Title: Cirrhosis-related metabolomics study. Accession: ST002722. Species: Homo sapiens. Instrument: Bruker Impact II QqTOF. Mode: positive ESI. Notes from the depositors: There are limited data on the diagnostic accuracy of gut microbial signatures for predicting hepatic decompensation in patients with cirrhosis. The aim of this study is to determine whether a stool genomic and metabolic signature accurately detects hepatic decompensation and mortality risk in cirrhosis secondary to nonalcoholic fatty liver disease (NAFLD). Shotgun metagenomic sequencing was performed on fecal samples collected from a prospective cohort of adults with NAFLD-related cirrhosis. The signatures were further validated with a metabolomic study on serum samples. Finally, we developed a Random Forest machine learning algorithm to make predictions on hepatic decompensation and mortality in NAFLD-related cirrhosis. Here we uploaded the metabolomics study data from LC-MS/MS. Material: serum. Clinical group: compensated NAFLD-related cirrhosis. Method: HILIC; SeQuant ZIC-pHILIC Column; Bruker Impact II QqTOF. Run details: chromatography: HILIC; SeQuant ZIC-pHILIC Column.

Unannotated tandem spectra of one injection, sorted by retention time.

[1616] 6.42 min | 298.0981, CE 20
mz = np.array([136.0631])
int = np.array([100])

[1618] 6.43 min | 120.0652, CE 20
mz = np.array([120.0659])
int = np.array([100])

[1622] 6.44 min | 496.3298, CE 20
mz = np.array([184.0737, 104.1070, 478.3310, 185.0773])
int = np.array([100, 71, 6, 6])

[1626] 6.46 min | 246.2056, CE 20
mz = np.array([246.2056, 81.0703])
int = np.array([100, 39])

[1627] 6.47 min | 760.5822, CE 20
mz = np.array([758.5681, 184.0736, 760.5835])
int = np.array([100, 90, 42])

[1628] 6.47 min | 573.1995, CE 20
mz = np.array([573.2061, 571.3586, 565.3564])
int = np.array([100, 31, 27])

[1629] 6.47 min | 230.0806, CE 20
mz = np.array([95.0861])
int = np.array([100])

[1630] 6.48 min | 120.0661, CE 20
mz = np.array([120.0659])
int = np.array([100])

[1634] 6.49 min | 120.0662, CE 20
mz = np.array([120.0661])
int = np.array([100])

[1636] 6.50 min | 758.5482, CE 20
mz = np.array([184.0735, 756.5552, 185.0785])
int = np.array([100, 6, 5])

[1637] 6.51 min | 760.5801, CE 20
mz = np.array([758.5680, 184.0735, 760.5828, 185.0763])
int = np.array([100, 92, 37, 5])

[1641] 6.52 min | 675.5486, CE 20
mz = np.array([184.0734, 675.5446])
int = np.array([100, 51])

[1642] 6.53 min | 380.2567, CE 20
mz = np.array([264.2670])
int = np.array([100])

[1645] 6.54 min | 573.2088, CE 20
mz = np.array([573.2072, 527.2059, 555.1995, 571.3579, 565.3568])
int = np.array([100, 17, 16, 15, 14])

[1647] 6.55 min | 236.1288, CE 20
mz = np.array([132.0807])
int = np.array([100])

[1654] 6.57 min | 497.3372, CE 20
mz = np.array([184.0736, 104.1069, 497.3439, 478.3299, 185.0766, 105.1104, 86.0965])
int = np.array([100, 73, 34, 6, 5, 5, 4])

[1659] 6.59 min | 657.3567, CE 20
mz = np.array([464.3015, 640.3370, 448.3027, 465.3056])
int = np.array([100, 61, 58, 39])

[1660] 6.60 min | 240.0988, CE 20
mz = np.array([240.1014])
int = np.array([100])

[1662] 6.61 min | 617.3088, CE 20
mz = np.array([617.3024, 441.2756])
int = np.array([100, 51])

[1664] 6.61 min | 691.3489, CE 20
mz = np.array([184.0740, 480.2793, 689.5616, 462.2670])
int = np.array([100, 71, 55, 36])

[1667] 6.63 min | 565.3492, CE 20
mz = np.array([104.1071])
int = np.array([100])

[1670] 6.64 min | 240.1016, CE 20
mz = np.array([240.1010])
int = np.array([100])

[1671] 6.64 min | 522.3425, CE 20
mz = np.array([184.0734, 104.1068, 520.3398, 185.0765, 86.0961])
int = np.array([100, 83, 70, 6, 4])

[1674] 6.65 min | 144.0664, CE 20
mz = np.array([98.0606])
int = np.array([100])

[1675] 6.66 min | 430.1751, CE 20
mz = np.array([395.1307, 191.1066, 313.2700, 119.0864, 393.2391, 415.2112])
int = np.array([100, 97, 41, 37, 28, 24])

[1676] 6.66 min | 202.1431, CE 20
mz = np.array([88.0386])
int = np.array([100])

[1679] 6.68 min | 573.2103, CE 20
mz = np.array([573.2068, 527.2034, 565.3592, 571.3627, 555.2021, 570.3528])
int = np.array([100, 23, 19, 15, 14, 14])

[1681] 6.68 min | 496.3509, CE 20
mz = np.array([184.0737, 104.1070, 185.0768, 478.3292, 105.1105, 86.0965])
int = np.array([100, 73, 6, 6, 5, 4])

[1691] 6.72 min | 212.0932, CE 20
mz = np.array([151.1011, 212.0957, 136.0769])
int = np.array([100, 78, 77])

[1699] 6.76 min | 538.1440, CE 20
mz = np.array([104.1070, 198.0567, 151.0990, 538.1497, 184.0739, 521.4257])
int = np.array([100, 92, 67, 60, 48, 47])
